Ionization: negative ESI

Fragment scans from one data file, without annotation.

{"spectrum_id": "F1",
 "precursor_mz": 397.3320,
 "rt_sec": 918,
 "m_z": [397.331],
 "RelativeIntensity": [100]}

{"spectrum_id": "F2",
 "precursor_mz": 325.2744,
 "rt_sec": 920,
 "m_z": [325.275],
 "RelativeIntensity": [100]}

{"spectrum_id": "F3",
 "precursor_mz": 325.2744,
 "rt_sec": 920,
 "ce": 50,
 "m_z": [325.275, 281.285, 183.011],
 "RelativeIntensity": [100, 23, 2]}

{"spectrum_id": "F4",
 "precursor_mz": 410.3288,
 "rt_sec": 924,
 "m_z": [410.328, 409.332],
 "RelativeIntensity": [93, 100]}

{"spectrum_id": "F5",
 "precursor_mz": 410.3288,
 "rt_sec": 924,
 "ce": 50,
 "m_z": [410.332, 383.333, 382.333, 366.345, 365.343, 354.346, 354.336, 337.311, 253.219],
 "RelativeIntensity": [26, 16, 100, 17, 73, 7, 15, 8, 7]}

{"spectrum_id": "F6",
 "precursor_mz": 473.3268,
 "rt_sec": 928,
 "m_z": [473.326],
 "RelativeIntensity": [100]}

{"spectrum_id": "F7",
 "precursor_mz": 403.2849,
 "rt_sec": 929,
 "m_z": [403.286],
 "RelativeIntensity": [100]}

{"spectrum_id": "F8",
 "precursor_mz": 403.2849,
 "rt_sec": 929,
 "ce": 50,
 "m_z": [403.285, 117.035],
 "RelativeIntensity": [100, 4]}

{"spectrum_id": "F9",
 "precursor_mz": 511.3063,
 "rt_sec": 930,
 "m_z": [511.310],
 "RelativeIntensity": [100]}

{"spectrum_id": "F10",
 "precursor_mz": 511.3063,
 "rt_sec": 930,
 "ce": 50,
 "m_z": [511.310, 96.960],
 "RelativeIntensity": [100, 3]}

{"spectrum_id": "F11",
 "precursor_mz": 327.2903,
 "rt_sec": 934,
 "m_z": [327.290, 326.289],
 "RelativeIntensity": [100, 14]}

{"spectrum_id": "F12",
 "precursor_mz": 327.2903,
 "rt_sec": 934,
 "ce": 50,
 "m_z": [327.290, 326.277],
 "RelativeIntensity": [100, 58]}

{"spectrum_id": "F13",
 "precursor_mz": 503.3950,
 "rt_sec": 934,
 "m_z": [503.394],
 "RelativeIntensity": [100]}

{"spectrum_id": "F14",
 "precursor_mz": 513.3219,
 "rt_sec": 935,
 "m_z": [513.325],
 "RelativeIntensity": [100]}

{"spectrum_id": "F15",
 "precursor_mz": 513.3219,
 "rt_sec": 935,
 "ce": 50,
 "m_z": [513.325],
 "RelativeIntensity": [100]}

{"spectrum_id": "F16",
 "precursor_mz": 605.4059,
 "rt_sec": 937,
 "m_z": [605.405],
 "RelativeIntensity": [100]}

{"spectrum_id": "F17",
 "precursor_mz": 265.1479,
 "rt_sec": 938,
 "m_z": [265.148],
 "RelativeIntensity": [100]}

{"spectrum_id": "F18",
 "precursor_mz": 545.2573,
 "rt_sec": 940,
 "m_z": [448.351, 447.343, 446.336, 445.332],
 "RelativeIntensity": [2, 10, 28, 100]}

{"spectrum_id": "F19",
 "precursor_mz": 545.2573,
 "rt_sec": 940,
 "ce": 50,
 "m_z": [545.257, 515.246, 99.926],
 "RelativeIntensity": [100, 2, 5]}

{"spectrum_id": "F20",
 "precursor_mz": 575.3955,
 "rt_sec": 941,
 "m_z": [575.395, 574.392],
 "RelativeIntensity": [100, 2]}

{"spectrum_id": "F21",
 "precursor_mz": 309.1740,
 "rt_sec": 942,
 "m_z": [309.175],
 "RelativeIntensity": [100]}

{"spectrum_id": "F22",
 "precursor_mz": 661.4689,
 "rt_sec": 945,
 "m_z": [661.468],
 "RelativeIntensity": [100]}

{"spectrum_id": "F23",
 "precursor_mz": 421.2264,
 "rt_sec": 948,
 "m_z": [421.226],
 "RelativeIntensity": [100]}

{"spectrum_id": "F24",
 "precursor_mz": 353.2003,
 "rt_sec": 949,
 "m_z": [353.200],
 "RelativeIntensity": [100]}

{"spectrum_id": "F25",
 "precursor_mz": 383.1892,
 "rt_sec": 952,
 "m_z": [285.270, 284.267, 283.264],
 "RelativeIntensity": [3, 19, 100]}

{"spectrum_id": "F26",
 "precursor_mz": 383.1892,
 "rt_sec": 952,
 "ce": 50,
 "m_z": [383.190, 339.197, 117.929, 116.929, 100.933, 99.926],
 "RelativeIntensity": [100, 2, 2, 17, 4, 4]}

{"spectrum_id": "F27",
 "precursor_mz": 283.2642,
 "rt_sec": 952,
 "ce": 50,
 "m_z": [283.264],
 "RelativeIntensity": [100]}

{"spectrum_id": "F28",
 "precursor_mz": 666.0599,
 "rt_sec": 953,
 "m_z": [666.059, 664.065],
 "RelativeIntensity": [100, 5]}

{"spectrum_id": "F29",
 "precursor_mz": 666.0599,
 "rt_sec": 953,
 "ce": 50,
 "m_z": [666.058, 666.023, 665.067],
 "RelativeIntensity": [100, 1, 1]}

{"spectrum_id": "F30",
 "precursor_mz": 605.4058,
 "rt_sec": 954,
 "m_z": [605.406],
 "RelativeIntensity": [100]}

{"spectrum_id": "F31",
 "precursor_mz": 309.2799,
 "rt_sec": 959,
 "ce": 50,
 "m_z": [309.280],
 "RelativeIntensity": [100]}

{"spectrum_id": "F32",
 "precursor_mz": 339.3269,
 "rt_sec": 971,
 "m_z": [339.326],
 "RelativeIntensity": [100]}

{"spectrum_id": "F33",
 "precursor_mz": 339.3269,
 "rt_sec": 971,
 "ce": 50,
 "m_z": [339.327],
 "RelativeIntensity": [100]}

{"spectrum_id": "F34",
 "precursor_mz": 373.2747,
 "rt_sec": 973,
 "m_z": [373.275],
 "RelativeIntensity": [100]}

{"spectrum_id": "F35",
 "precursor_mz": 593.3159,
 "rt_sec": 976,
 "m_z": [593.314],
 "RelativeIntensity": [100]}

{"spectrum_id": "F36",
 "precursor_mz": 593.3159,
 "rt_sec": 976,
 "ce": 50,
 "m_z": [593.315, 593.293],
 "RelativeIntensity": [100, 1]}

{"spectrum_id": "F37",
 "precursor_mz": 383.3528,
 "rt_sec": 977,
 "m_z": [383.353],
 "RelativeIntensity": [100]}

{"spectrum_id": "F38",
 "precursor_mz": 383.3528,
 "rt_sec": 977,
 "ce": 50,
 "m_z": [383.376, 383.353],
 "RelativeIntensity": [1, 100]}

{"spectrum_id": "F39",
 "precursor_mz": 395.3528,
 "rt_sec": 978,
 "m_z": [395.353],
 "RelativeIntensity": [100]}

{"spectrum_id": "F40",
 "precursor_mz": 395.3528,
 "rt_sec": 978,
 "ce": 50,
 "m_z": [395.352, 349.347],
 "RelativeIntensity": [100, 5]}

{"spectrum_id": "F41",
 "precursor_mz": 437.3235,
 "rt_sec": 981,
 "m_z": [437.323],
 "RelativeIntensity": [100]}

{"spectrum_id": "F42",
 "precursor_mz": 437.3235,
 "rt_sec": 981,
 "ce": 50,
 "m_z": [437.326, 371.339, 370.341, 369.336, 323.330, 321.316],
 "RelativeIntensity": [27, 6, 19, 100, 11, 3]}

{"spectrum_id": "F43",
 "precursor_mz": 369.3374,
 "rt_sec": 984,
 "m_z": [369.336],
 "RelativeIntensity": [100]}

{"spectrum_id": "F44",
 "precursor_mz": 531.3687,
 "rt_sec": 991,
 "m_z": [531.369],
 "RelativeIntensity": [100]}

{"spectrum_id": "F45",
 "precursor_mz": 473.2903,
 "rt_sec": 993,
 "m_z": [473.291],
 "RelativeIntensity": [100]}

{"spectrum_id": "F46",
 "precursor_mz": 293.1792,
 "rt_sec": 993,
 "m_z": [293.180],
 "RelativeIntensity": [100]}

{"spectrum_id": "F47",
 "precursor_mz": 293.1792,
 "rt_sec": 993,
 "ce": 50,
 "m_z": [293.179, 96.960],
 "RelativeIntensity": [100, 16]}

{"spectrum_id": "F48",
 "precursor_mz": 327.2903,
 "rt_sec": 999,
 "m_z": [327.290],
 "RelativeIntensity": [100]}

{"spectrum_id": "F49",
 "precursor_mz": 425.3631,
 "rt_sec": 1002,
 "m_z": [425.363],
 "RelativeIntensity": [100]}

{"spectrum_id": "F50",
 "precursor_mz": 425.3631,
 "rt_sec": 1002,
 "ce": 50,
 "m_z": [425.364, 363.359],
 "RelativeIntensity": [100, 4]}

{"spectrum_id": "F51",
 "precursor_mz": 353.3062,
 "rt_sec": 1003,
 "m_z": [353.306],
 "RelativeIntensity": [100]}
